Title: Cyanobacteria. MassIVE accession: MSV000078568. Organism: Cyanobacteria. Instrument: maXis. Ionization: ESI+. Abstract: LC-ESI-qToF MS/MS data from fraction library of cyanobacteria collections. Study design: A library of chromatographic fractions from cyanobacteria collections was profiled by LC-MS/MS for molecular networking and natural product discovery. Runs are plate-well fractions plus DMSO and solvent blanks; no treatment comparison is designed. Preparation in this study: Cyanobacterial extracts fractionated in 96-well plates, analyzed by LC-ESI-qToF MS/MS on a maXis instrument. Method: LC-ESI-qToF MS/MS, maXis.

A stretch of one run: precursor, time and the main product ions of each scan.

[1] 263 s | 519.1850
| m/z | rel. int. |
|---|---|
| 133.0787 | 10 |
| 140.0723 | 12 |
| 157.0413 | 10 |
| 164.0688 | 46 |
| 166.0295 | 24 |
| 183.0564 | 11 |
| 184.9706 | 11 |
| 193.0835 | 10 |
| 198.0908 | 10 |
| 208.0996 | 10 |
| 227.0422 | 10 |
| 246.1286 | 15 |
| 429.2234 | 10 |
| 484.6851 | 11 |
| 498.4835 | 11 |
| 501.1844 | 20 |
| 517.3439 | 12 |
| 519.1821 | 100 |

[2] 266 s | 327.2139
| m/z | rel. int. |
|---|---|
| 109.0621 | 2 |
| 111.0297 | 3 |
| 111.1162 | 3 |
| 127.0340 | 3 |
| 134.0727 | 3 |
| 167.1406 | 3 |
| 181.0668 | 3 |
| 197.0030 | 3 |
| 206.2465 | 3 |
| 207.1164 | 4 |
| 209.0946 | 3 |
| 249.1688 | 3 |
| 285.2821 | 3 |
| 291.1964 | 4 |
| 295.1529 | 3 |
| 311.2632 | 3 |
| 325.1979 | 40 |
| 327.2143 | 100 |

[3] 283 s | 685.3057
| m/z | rel. int. |
|---|---|
| 120.9736 | 10 |
| 127.0371 | 9 |
| 226.9554 | 8 |
| 263.1496 | 8 |
| 295.1188 | 11 |
| 305.1239 | 8 |
| 323.1412 | 16 |
| 368.1370 | 9 |
| 389.2470 | 9 |
| 399.1614 | 10 |
| 409.1778 | 20 |
| 444.1585 | 8 |
| 495.2202 | 12 |
| 499.1728 | 8 |
| 531.7396 | 8 |
| 588.4126 | 9 |
| 683.3504 | 17 |
| 685.3033 | 100 |

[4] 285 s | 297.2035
| m/z | rel. int. |
|---|---|
| 100.1124 | 16 |
| 101.9454 | 10 |
| 113.0604 | 11 |
| 114.1252 | 18 |
| 135.1207 | 21 |
| 158.9300 | 10 |
| 163.1532 | 10 |
| 178.1724 | 12 |
| 181.0894 | 11 |
| 181.1522 | 12 |
| 196.1599 | 10 |
| 211.1686 | 10 |
| 220.1085 | 10 |
| 239.2260 | 16 |
| 258.1353 | 12 |
| 279.2320 | 19 |
| 280.2332 | 19 |
| 297.2036 | 100 |

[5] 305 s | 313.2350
| m/z | rel. int. |
|---|---|
| 107.0890 | 8 |
| 122.1060 | 6 |
| 123.1109 | 5 |
| 125.0396 | 5 |
| 131.0833 | 6 |
| 217.1923 | 6 |
| 235.1539 | 6 |
| 255.0957 | 5 |
| 257.9781 | 6 |
| 268.1128 | 7 |
| 271.2603 | 5 |
| 279.2266 | 8 |
| 282.1086 | 5 |
| 292.0222 | 5 |
| 293.2119 | 6 |
| 296.9095 | 6 |
| 311.2558 | 42 |
| 313.2350 | 100 |

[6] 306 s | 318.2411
| m/z | rel. int. |
|---|---|
| 145.0972 | 5 |
| 165.1674 | 5 |
| 171.1133 | 5 |
| 177.1272 | 6 |
| 179.9621 | 7 |
| 181.1047 | 7 |
| 191.9761 | 4 |
| 203.1395 | 5 |
| 231.1300 | 6 |
| 233.1465 | 5 |
| 243.2054 | 4 |
| 273.1841 | 5 |
| 277.0564 | 6 |
| 281.1875 | 7 |
| 282.2151 | 5 |
| 299.1991 | 12 |
| 315.1910 | 6 |
| 318.2390 | 100 |

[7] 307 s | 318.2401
| m/z | rel. int. |
|---|---|
| 145.0673 | 6 |
| 157.1028 | 10 |
| 167.1145 | 5 |
| 177.0953 | 6 |
| 181.0986 | 9 |
| 186.1272 | 5 |
| 197.1267 | 8 |
| 198.1272 | 5 |
| 199.1173 | 14 |
| 209.1324 | 5 |
| 233.1130 | 5 |
| 245.1531 | 7 |
| 275.1864 | 5 |
| 276.0171 | 7 |
| 299.1962 | 11 |
| 316.1921 | 15 |
| 316.2296 | 8 |
| 318.2398 | 100 |

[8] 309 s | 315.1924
| m/z | rel. int. |
|---|---|
| 131.0841 | 8 |
| 147.0856 | 6 |
| 155.0895 | 5 |
| 157.0912 | 5 |
| 159.1168 | 10 |
| 170.1072 | 6 |
| 175.0592 | 6 |
| 179.1061 | 6 |
| 182.1125 | 6 |
| 183.1151 | 6 |
| 199.1426 | 5 |
| 237.1875 | 5 |
| 239.0900 | 5 |
| 277.2188 | 5 |
| 299.1995 | 12 |
| 310.8203 | 5 |
| 313.2303 | 18 |
| 315.1931 | 100 |

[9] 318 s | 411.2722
| m/z | rel. int. |
|---|---|
| 105.0678 | 12 |
| 112.0701 | 8 |
| 156.0386 | 11 |
| 198.0966 | 7 |
| 220.0260 | 8 |
| 235.1720 | 11 |
| 239.1187 | 10 |
| 254.1501 | 8 |
| 291.1214 | 7 |
| 291.1585 | 11 |
| 309.1674 | 54 |
| 309.2227 | 8 |
| 310.1688 | 14 |
| 355.1791 | 9 |
| 371.1644 | 14 |
| 383.7692 | 7 |
| 409.2280 | 7 |
| 411.2722 | 100 |

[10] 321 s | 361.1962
| m/z | rel. int. |
|---|---|
| 142.0723 | 6 |
| 175.0362 | 6 |
| 182.0697 | 5 |
| 183.0189 | 5 |
| 227.0934 | 8 |
| 273.2238 | 6 |
| 279.1643 | 6 |
| 290.2009 | 9 |
| 293.2067 | 100 |
| 294.2074 | 16 |
| 296.2135 | 6 |
| 299.2115 | 7 |
| 299.7040 | 6 |
| 309.1866 | 6 |
| 315.1971 | 6 |
| 342.1747 | 6 |
| 359.2138 | 9 |
| 359.2394 | 16 |

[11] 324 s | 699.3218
| m/z | rel. int. |
|---|---|
| 175.9559 | 13 |
| 209.0791 | 20 |
| 281.1083 | 15 |
| 293.2072 | 80 |
| 294.2063 | 35 |
| 295.1153 | 14 |
| 307.1159 | 13 |
| 309.1197 | 15 |
| 323.1465 | 18 |
| 385.1371 | 17 |
| 399.1617 | 13 |
| 423.1953 | 12 |
| 425.3031 | 19 |
| 429.1850 | 14 |
| 509.2296 | 23 |
| 595.2618 | 22 |
| 695.3906 | 12 |
| 699.3203 | 100 |

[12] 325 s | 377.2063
| m/z | rel. int. |
|---|---|
| 95.0820 | 7 |
| 109.9648 | 7 |
| 141.0659 | 7 |
| 149.0426 | 7 |
| 153.1354 | 9 |
| 153.9563 | 7 |
| 167.0042 | 7 |
| 181.0132 | 7 |
| 205.1988 | 8 |
| 254.0953 | 7 |
| 265.1327 | 7 |
| 280.2330 | 7 |
| 285.2147 | 11 |
| 309.6745 | 7 |
| 328.0466 | 8 |
| 335.1901 | 7 |
| 375.2557 | 11 |
| 377.2050 | 100 |
